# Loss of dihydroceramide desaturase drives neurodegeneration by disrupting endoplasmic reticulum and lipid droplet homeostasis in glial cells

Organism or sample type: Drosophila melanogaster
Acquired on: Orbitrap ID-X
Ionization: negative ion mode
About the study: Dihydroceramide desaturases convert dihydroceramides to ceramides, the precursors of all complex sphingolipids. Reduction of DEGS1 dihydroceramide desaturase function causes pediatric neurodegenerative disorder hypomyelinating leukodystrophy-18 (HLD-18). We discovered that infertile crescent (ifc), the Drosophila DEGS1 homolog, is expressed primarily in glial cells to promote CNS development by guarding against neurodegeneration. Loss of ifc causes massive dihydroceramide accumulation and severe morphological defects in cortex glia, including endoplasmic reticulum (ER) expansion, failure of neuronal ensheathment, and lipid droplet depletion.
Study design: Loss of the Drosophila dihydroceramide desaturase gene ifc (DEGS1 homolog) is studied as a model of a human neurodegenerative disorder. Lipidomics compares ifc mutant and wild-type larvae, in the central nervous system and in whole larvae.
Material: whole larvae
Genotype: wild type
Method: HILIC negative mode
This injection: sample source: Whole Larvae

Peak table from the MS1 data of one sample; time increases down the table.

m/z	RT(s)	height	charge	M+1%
137.036	235	2.0e4	-	-
164.012	235	1.5e4	-	-
169.098	235	1.4e4	-	-
178.064	235	1.3e4	-	-
388.172	235	1.6e5	1	18
217.030	235	1.1e5	1	8
686.140	235	2.6e4	1	28
267.065	235	2.5e4	-	-
178.577	235	1.8e4	-	-
256.060	236	5.9e4	-	-
233.078	236	4.9e4	1	13
342.566	236	2.4e4	2	24
380.156	236	1.8e4	-	-
258.057	236	1.8e4	-	-
131.046	236	1.8e4	-	-
506.168	236	1.3e4	-	-
218.103	236	1.3e4	-	-
130.085	236	1.3e4	-	-
173.057	236	2.6e4	-	-
686.144	236	2.6e4	1	27
137.036	236	1.6e4	-	-
205.083	237	8.1e4	-	-
187.098	237	5.6e4	1	10
155.046	237	2.1e4	-	-
174.077	237	1.8e4	-	-
112.986	237	4.5e4	-	-
140.976	237	1.2e4	-	-
255.110	238	2.9e4	-	-
94.925	238	2.9e4	-	-
124.988	238	2.1e4	-	-
148.063	238	1.2e4	-	-
237.088	238	1.9e5	1	11
205.083	238	1.7e5	1	6
293.114	238	1.2e5	1	14
142.999	238	5.4e4	-	-
116.072	238	4.3e4	-	-
131.046	238	3.5e4	-	-
278.124	238	3.3e4	1	18
145.062	238	3.0e4	-	-
132.868	238	2.6e4	-	-
283.030	238	2.5e4	-	-
199.028	238	2.4e4	-	-
149.045	238	2.3e4	-	-
188.093	238	1.8e4	-	-
196.065	238	1.8e4	-	-
119.035	238	1.4e4	-	-
572.116	238	1.3e4	-	-
314.101	238	1.3e4	-	-
274.105	238	1.2e4	-	-
116.035	239	5.0e4	1	7
242.078	239	3.5e4	-	-
157.052	239	2.8e4	-	-
279.099	239	2.7e4	1	10
171.103	239	1.8e4	-	-
161.045	239	1.8e4	-	-
217.083	239	1.3e4	-	-
171.068	239	1.2e4	-	-
249.062	239	9.2e4	1	9
319.096	239	5.8e4	-	-
217.108	239	3.2e4	1	14
171.078	239	3.2e4	-	-
132.030	239	2.7e4	-	-
187.061	239	2.4e4	-	-
181.037	239	2.3e4	-	-
161.057	239	2.1e4	-	-
246.110	239	2.1e4	-	-
173.489	239	1.8e4	-	-
306.084	239	1.2e4	-	-
260.089	239	3.1e4	-	-
146.046	239	1.6e4	-	-
91.030	240	2.6e4	-	-
178.051	240	1.9e5	-	-
305.081	240	8.5e4	-	-
129.019	240	7.0e4	-	-
191.020	240	6.0e4	-	-
131.046	240	4.7e4	-	-
169.018	240	2.2e4	-	-
96.977	240	1.9e4	-	-
316.151	240	1.7e4	-	-
71.014	240	1.4e4	-	-
181.029	240	1.3e4	-	-
131.035	240	1.2e4	-	-
259.130	241	1.2e5	1	11
134.895	241	8.2e4	-	-
88.004	241	6.6e4	-	-
87.009	241	3.3e4	-	-
98.025	241	3.2e4	-	-
273.109	241	1.9e4	1	16
154.026	241	1.5e4	-	-
323.098	241	1.4e4	-	-
227.104	241	1.4e4	-	-
185.082	241	1.3e4	-	-
175.072	241	4.1e4	-	-
90.010	241	3.1e4	-	-
232.094	241	3.1e4	-	-
225.099	241	2.2e4	-	-
215.093	241	2.2e4	-	-
114.020	241	2.2e4	-	-
245.115	241	1.8e4	-	-
83.025	242	8.4e4	-	-
191.056	242	2.0e4	-	-
201.088	242	1.6e4	-	-
159.031	242	1.5e4	-	-
281.249	242	2.2e4	-	-
145.014	242	1.9e4	-	-
88.040	243	1.1e5	-	-
179.056	243	9.7e4	-	-
207.078	243	6.5e4	1	10
165.040	243	6.1e4	-	-
112.052	243	5.9e4	1	7
190.051	243	4.4e4	-	-
157.052	243	2.6e4	-	-
103.040	243	2.5e4	-	-
150.023	243	2.0e4	-	-
131.084	243	1.8e4	-	-
144.045	243	9.0e4	1	9
98.025	243	3.5e4	-	-
74.025	243	2.9e4	-	-
91.022	244	8.9e4	-	-
129.019	244	6.6e4	-	-
114.056	244	3.4e4	-	-
141.021	244	2.6e4	-	-
216.099	244	2.4e4	1	10
251.115	244	1.2e4	-	-
236.079	245	7.7e4	1	9
91.030	245	5.0e4	-	-
101.024	245	2.9e4	-	-
91.022	246	1.2e5	-	-
211.001	246	7.5e4	1	6
129.019	246	7.5e4	-	-
147.030	246	5.6e4	-	-
97.041	246	4.0e4	1	5
146.061	246	3.5e4	-	-
103.040	246	2.7e4	-	-
283.069	246	2.5e4	1	12
157.052	246	2.4e4	-	-
192.053	246	1.9e4	-	-
254.016	246	1.8e4	-	-
86.037	246	1.3e4	-	-
629.292	246	1.3e4	-	-
154.947	246	1.2e4	-	-
173.082	246	1.2e5	1	8
166.054	246	8.2e4	-	-
99.020	246	7.2e4	-	-
200.057	246	2.7e4	-	-
242.115	246	1.9e4	-	-
207.051	246	1.5e4	-	-
124.015	247	1.8e4	-	-
76.970	248	7.4e4	-	-
114.056	248	3.4e4	-	-
299.063	248	2.8e4	-	-
458.116	248	2.7e4	-	-
130.931	248	2.1e4	-	-
130.090	248	2.8e4	-	-
130.041	248	1.3e4	-	-
112.052	249	5.7e4	-	-
130.091	249	1.7e4	-	-
96.976	249	1.2e4	-	-
178.051	250	1.7e5	-	-
76.970	250	1.0e5	-	-
199.170	250	1.7e4	-	-
503.078	250	3.1e4	-	-
96.020	250	3.1e4	-	-
141.021	250	3.0e4	-	-
116.929	251	1.9e4	-	-
83.025	251	8.7e4	-	-
91.030	251	5.5e4	-	-
91.022	252	1.2e5	-	-
114.936	252	2.4e4	-	-
166.013	252	1.7e4	-	-
299.064	252	1.3e4	-	-
129.056	252	1.2e4	-	-
839.138	252	4.0e4	-	-
197.022	252	1.3e4	-	-
182.032	253	6.4e4	-	-
173.489	253	6.3e4	-	-
923.152	253	8.3e4	2	71
202.085	253	1.9e4	-	-
123.007	253	1.8e4	-	-
503.079	254	7.8e4	1	21
83.763	254	1.8e4	-	-
143.035	254	1.3e4	-	-
336.046	254	1.8e5	-	-
671.109	254	1.4e5	1	26
96.020	254	6.7e4	-	-
97.004	254	4.9e4	-	-
173.489	254	4.8e4	-	-
123.031	254	2.0e4	-	-
142.026	254	1.6e4	-	-
166.013	254	1.5e4	-	-
166.705	254	1.3e4	-	-
143.108	255	5.9e4	-	-
83.763	255	1.7e4	-	-
840.140	255	1.6e4	-	-
158.036	255	1.4e4	-	-
335.065	256	2.9e4	-	-
166.014	256	1.3e4	-	-
100.040	256	1.2e4	-	-
118.041	256	1.2e4	-	-
335.062	256	6.1e4	-	-
167.037	256	4.0e4	-	-
90.010	256	3.8e4	-	-
141.021	256	3.4e4	-	-
167.041	256	2.2e4	-	-
673.111	256	1.2e4	-	-
167.005	257	4.0e4	-	-
167.000	257	1.4e4	-	-
166.950	257	1.4e4	-	-
76.970	258	1.1e5	-	-
357.031	258	4.4e4	-	-
199.001	258	2.4e4	-	-
167.039	258	2.4e4	-	-
142.041	258	1.4e4	-	-
83.025	258	7.8e4	-	-
242.078	258	4.1e4	-	-
335.037	258	3.1e4	-	-
245.093	258	1.2e4	-	-
203.083	259	1.4e5	-	-
91.030	259	5.2e4	-	-
123.902	259	2.2e4	-	-
167.018	260	9.9e4	-	-
155.002	260	3.3e4	-	-
166.976	260	2.1e4	-	-
199.170	260	1.3e4	-	-
367.030	260	1.2e4	-	-
363.079	260	7.8e4	1	13
455.098	260	1.3e4	-	-
109.041	260	1.3e4	-	-
74.991	260	1.2e4	-	-
124.015	260	1.7e5	-	-
88.041	260	8.0e4	-	-
189.003	260	5.7e4	-	-
243.062	260	2.5e4	-	-
227.045	260	1.8e4	-	-
151.061	261	8.7e4	1	7
116.051	262	7.6e4	1	5
103.004	262	2.5e4	-	-
92.025	262	1.8e4	-	-
151.061	263	9.4e4	1	6
91.022	263	1.1e5	-	-
119.025	264	3.7e4	-	-
233.078	264	2.8e4	-	-
172.958	264	1.4e4	-	-
125.036	264	1.2e4	-	-
413.071	264	1.3e5	1	9
142.066	264	4.4e4	-	-
74.025	264	3.5e4	-	-
304.034	264	3.3e4	-	-
226.997	264	3.0e4	-	-
143.046	264	2.8e4	-	-
157.052	264	2.7e4	-	-
123.902	264	2.6e4	-	-
171.077	264	1.9e4	-	-
131.046	264	1.2e4	-	-
181.052	264	1.2e4	-	-
91.022	265	1.2e5	-	-
413.072	265	9.5e4	1	12
99.020	265	6.8e4	-	-
97.041	265	3.7e4	-	-
204.080	265	1.6e4	-	-
130.041	265	1.3e4	-	-
116.051	265	1.4e5	1	9
135.945	265	7.0e4	-	-
136.943	265	3.3e4	-	-
236.078	265	1.7e4	-	-
159.066	265	1.3e4	-	-
196.075	265	1.3e4	-	-
83.025	266	8.0e4	1	6
90.010	266	3.3e4	-	-
141.021	266	3.1e4	-	-
159.093	266	1.5e4	-	-
96.977	266	3.7e4	-	-
76.970	267	1.0e5	-	-
129.019	267	5.3e4	-	-
196.054	267	1.5e4	-	-
88.040	267	9.6e4	-	-
95.980	267	5.1e4	-	-
225.065	267	1.9e4	-	-
112.052	268	6.7e4	-	-
91.030	268	5.0e4	-	-
90.010	268	3.1e4	-	-
98.025	268	3.0e4	-	-
182.022	268	1.7e4	-	-
321.049	268	1.3e4	-	-
141.021	269	2.7e4	-	-
421.076	269	1.7e4	1	22
239.077	269	1.5e4	-	-
116.929	270	9.1e4	-	-
166.054	270	7.7e4	-	-
191.020	270	4.8e4	1	8
146.082	270	3.8e4	-	-
165.040	270	1.4e5	1	5
99.020	270	6.8e4	1	4
119.025	270	3.4e4	-	-
141.021	270	2.9e4	-	-
116.928	271	1.0e5	-	-
174.017	271	4.5e4	-	-
175.020	271	2.0e4	-	-
117.929	271	1.2e4	-	-
91.030	271	4.7e4	-	-
130.041	271	1.2e4	-	-
175.029	272	2.8e4	-	-
113.024	272	1.9e4	-	-
177.029	272	5.6e4	-	-
175.020	272	3.8e4	1	8
343.053	272	2.0e4	-	-
243.147	272	1.6e4	-	-
99.926	272	1.3e4	-	-
245.114	272	1.3e4	1	15
174.017	273	5.5e4	-	-
114.056	273	7.3e4	-	-
87.009	274	1.4e5	-	-
115.004	274	1.1e5	-	-
91.030	274	4.3e4	-	-
123.902	274	4.0e4	-	-
130.931	274	3.4e4	-	-
351.056	274	1.8e4	1	19
140.010	274	1.2e4	-	-
113.024	274	3.8e4	-	-
114.936	274	2.9e4	-	-
112.986	274	2.7e4	-	-
351.057	274	2.2e4	1	16
373.038	274	1.5e4	1	24
166.054	275	6.6e4	-	-
359.042	275	5.5e4	-	-
373.039	275	1.6e4	1	22
197.007	275	1.4e4	-	-
274.950	275	2.1e4	-	-
125.900	276	1.7e4	-	-
132.868	276	1.4e4	-	-
117.075	277	1.6e5	1	3
91.022	277	1.0e5	-	-
123.902	277	4.2e4	-	-
183.016	277	1.9e4	-	-
99.020	277	5.6e4	-	-
147.030	278	6.5e4	-	-
175.030	278	2.1e4	-	-
120.012	278	1.6e4	-	-
117.075	279	1.1e5	-	-
176.028	279	1.7e5	-	-
91.022	279	8.5e4	-	-
784.153	279	7.3e4	1	30
166.054	279	5.6e4	-	-
112.052	279	5.4e4	-	-
391.572	279	4.0e4	2	27
363.074	280	9.7e4	1	14
294.029	280	2.4e4	-	-
362.078	280	2.3e4	-	-
274.951	280	2.0e4	-	-
179.056	280	5.6e4	-	-
211.084	280	2.5e4	-	-
362.077	280	1.8e4	-	-
143.035	281	1.8e5	-	-
134.895	281	3.1e4	-	-
178.037	282	1.7e5	-	-
115.053	282	3.5e4	-	-
116.928	282	8.4e4	-	-
147.030	282	9.7e4	-	-
142.051	282	1.8e4	-	-
383.099	282	1.5e4	-	-
179.056	283	1.0e5	-	-
116.061	283	4.0e4	1	8
391.572	283	2.0e4	-	-
125.024	284	4.4e4	1	6
216.036	284	1.5e4	-	-
157.052	284	1.5e4	-	-
85.030	284	3.5e4	-	-
87.045	284	1.2e4	-	-
366.109	285	1.5e5	-	-
217.030	285	9.7e4	1	8
95.014	285	2.6e4	-	-
153.017	285	2.3e4	-	-
73.029	285	1.4e4	-	-
128.035	285	1.6e5	-	-
131.035	285	1.1e5	-	-
119.035	285	6.5e4	-	-
194.068	285	1.4e4	-	-
112.040	285	1.2e4	-	-
149.045	285	1.2e4	-	-
173.489	286	1.8e4	-	-
83.014	286	1.2e4	-	-
83.025	286	5.3e4	1	5
88.040	287	6.8e4	-	-
368.109	288	6.6e4	-	-
119.025	288	3.5e4	-	-
382.105	288	3.0e4	-	-
157.037	288	1.1e5	1	6
161.045	288	8.8e4	-	-
114.936	288	3.0e4	-	-
202.083	288	2.2e4	-	-
384.103	288	1.9e4	-	-
149.045	288	1.2e4	-	-
91.022	289	8.4e4	-	-
87.009	289	9.1e4	-	-
76.970	289	7.5e4	-	-
116.928	289	5.8e4	-	-
78.959	290	1.9e5	-	-
291.049	290	1.3e5	1	8
129.019	290	1.0e5	-	-
161.045	290	8.6e4	-	-
